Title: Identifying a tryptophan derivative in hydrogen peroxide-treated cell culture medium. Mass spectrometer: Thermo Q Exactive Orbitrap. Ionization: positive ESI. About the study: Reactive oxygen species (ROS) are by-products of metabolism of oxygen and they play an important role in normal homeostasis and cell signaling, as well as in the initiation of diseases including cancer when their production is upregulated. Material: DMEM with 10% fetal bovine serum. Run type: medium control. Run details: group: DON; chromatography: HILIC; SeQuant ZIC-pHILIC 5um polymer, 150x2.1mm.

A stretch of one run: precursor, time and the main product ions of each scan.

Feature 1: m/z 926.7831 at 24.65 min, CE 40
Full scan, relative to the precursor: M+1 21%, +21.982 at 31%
# Top
625.7878 / 128.9532
# High
710.6788 / 133.8370 / 279.2387 / 186.9385 / 151.0589 / 625.1963 / 299.9706

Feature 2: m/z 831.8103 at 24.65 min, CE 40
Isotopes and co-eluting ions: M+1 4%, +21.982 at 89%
# Top
552.8099 / 128.9531
# High
353.4290 / 279.2480 / 407.3821 / 186.9345 / 324.0133 / 332.8385

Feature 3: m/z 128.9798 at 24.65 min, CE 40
# Top
62.9824
# Mid
61.9746

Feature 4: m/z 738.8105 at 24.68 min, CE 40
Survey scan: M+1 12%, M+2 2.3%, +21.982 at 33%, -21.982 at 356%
# Top
552.8110 / 128.9535
# Mid
709.9500 / 353.4352 / 550.3587 / 186.9387 / 598.9706 / 383.7289 / 62.9821 / 174.9626

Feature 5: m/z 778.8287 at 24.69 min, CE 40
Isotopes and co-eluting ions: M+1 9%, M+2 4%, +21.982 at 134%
# Top
486.8394 / 128.9536 / 530.8274
# Mid
712.4496 / 446.8450 / 712.3210 / 157.0857 / 150.1169 / 174.1393 / 188.8021

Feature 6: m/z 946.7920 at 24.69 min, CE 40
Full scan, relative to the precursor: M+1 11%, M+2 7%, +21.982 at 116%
# Top
636.7900 / 128.9535 / 592.8012
# High
712.5219 / 712.3986 / 554.1989 / 787.9326 / 608.4392 / 448.0059 / 464.1609

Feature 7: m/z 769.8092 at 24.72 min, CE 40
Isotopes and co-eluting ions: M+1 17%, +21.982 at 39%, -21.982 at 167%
# Top
552.8097 / 128.9536
# Mid
710.8600 / 583.8080 / 279.2497 / 141.8627 / 149.8366 / 261.7926 / 95.8967 / 92.9396

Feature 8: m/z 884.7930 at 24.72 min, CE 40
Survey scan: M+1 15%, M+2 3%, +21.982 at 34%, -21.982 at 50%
# Top
128.9534 / 605.7909
# High
636.7874 / 592.7962 / 710.3657 / 157.0779
# Mid
186.9374 / 504.6924 / 396.7303 / 226.1987 / 778.5756 / 169.7951 / 96.9435 / 459.6537

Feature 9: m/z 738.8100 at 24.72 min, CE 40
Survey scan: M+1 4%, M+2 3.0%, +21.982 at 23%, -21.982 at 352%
# Top
552.8082 / 128.9535
# Mid
710.3629 / 113.9086 / 85.1095 / 106.8844

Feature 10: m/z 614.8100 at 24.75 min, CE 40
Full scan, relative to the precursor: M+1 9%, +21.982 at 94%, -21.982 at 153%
# Top
552.8106 / 128.9536
# Mid
133.8412 / 353.4237 / 186.9424 / 158.0735 / 62.9823

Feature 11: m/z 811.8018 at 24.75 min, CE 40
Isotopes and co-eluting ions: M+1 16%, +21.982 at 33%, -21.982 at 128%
# Top
128.9536 / 594.8004 / 572.8037
# High
711.7666 / 476.4146 / 157.0834 / 321.8622 / 226.1954 / 70.0625 / 198.8851 / 430.0267 / 143.1367

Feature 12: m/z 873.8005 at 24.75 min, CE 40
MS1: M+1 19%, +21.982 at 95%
# Top
594.8002 / 128.9536
# High
711.9078 / 625.8024 / 62.9825 / 627.3636 / 411.1683 / 133.8439 / 346.1117 / 290.8624 / 244.0244 / 170.1073

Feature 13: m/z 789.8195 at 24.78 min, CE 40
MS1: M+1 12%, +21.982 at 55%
# Top
709.9720 / 128.9535 / 628.3022 / 308.6730 / 454.8880 / 186.9389 / 226.1942 / 432.8861
# High
62.8848 / 67.9894

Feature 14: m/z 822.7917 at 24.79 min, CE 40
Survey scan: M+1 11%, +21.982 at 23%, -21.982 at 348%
# Top
128.9536 / 592.8036 / 605.7900 / 636.7932
# Mid
628.3260 / 585.9216 / 94.0475 / 465.0767 / 749.4351 / 563.6551 / 84.0252

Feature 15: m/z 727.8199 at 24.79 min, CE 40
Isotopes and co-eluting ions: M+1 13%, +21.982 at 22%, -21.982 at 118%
# Top
128.9536 / 215.0799 / 541.8193
# High
519.8239 / 215.1062
# Mid
279.2458 / 67.0247

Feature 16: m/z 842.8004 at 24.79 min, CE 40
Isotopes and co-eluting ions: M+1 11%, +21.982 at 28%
# Top
128.9537 / 594.7961 / 711.1995
# High
528.1586 / 625.8062 / 152.9055 / 378.9116 / 304.9050

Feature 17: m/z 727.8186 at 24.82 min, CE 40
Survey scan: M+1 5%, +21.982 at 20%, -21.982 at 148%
# Top
128.9536 / 519.8226 / 541.8187
# Mid
353.4236 / 79.9419 / 150.9477 / 91.9784

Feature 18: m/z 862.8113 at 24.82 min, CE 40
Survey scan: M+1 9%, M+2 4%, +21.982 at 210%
# Top
552.8098 / 128.9536
# High
614.8055
# Mid
353.4228 / 506.4145 / 177.1981

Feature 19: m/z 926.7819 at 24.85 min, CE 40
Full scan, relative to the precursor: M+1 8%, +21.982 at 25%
# Top
710.7020 / 128.9533 / 548.7703 / 434.7786 / 207.0092

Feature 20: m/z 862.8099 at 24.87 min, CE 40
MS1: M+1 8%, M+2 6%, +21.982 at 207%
# Top
552.8113
# High
128.9535 / 614.8057 / 226.1906
# Mid
628.2668 / 381.1035 / 363.0363

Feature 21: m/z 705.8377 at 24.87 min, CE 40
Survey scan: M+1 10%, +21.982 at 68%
# Top
466.8439 / 484.9023 / 186.9369 / 649.1309 / 226.1866
# High
128.9538 / 130.0512 / 60.9665

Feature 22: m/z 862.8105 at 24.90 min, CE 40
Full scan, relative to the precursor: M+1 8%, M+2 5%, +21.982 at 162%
# Top
552.8044 / 128.9534
# High
710.4804 / 710.3576 / 279.2482 / 614.8099 / 560.2341 / 239.2216 / 226.8308 / 337.3182 / 163.0298 / 264.1128

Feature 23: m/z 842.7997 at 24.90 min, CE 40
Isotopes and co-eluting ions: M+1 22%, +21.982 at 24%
# Top
710.4059 / 594.7976 / 128.9531 / 334.8932

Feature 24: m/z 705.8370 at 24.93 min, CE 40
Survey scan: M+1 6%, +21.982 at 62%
# Top
214.7233
# Mid
466.8458 / 353.4377 / 72.2546 / 292.4463 / 55.7291 / 163.0165 / 169.7597 / 96.7563

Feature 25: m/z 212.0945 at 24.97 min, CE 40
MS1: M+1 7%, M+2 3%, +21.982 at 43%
# Top
212.0947
# Mid
115.4042 / 119.3134

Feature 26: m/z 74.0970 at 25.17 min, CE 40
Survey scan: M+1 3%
# Top
74.0970
# Low
66.4666 / 56.7724

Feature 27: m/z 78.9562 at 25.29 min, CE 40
# Top
78.9561
# High
62.2172 / 52.8858 / 62.6594

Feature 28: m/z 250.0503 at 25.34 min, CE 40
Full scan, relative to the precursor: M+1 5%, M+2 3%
# Top
250.0506
# High
226.1909 / 160.9662 / 157.0781 / 113.0526 / 139.8480 / 50.9224 / 222.2697

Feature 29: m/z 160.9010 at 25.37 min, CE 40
# Top
160.9015
# Mid
133.8422 / 84.0984 / 77.8711

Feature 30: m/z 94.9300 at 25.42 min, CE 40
# Top
94.9300
# Mid
68.0500 / 70.9825
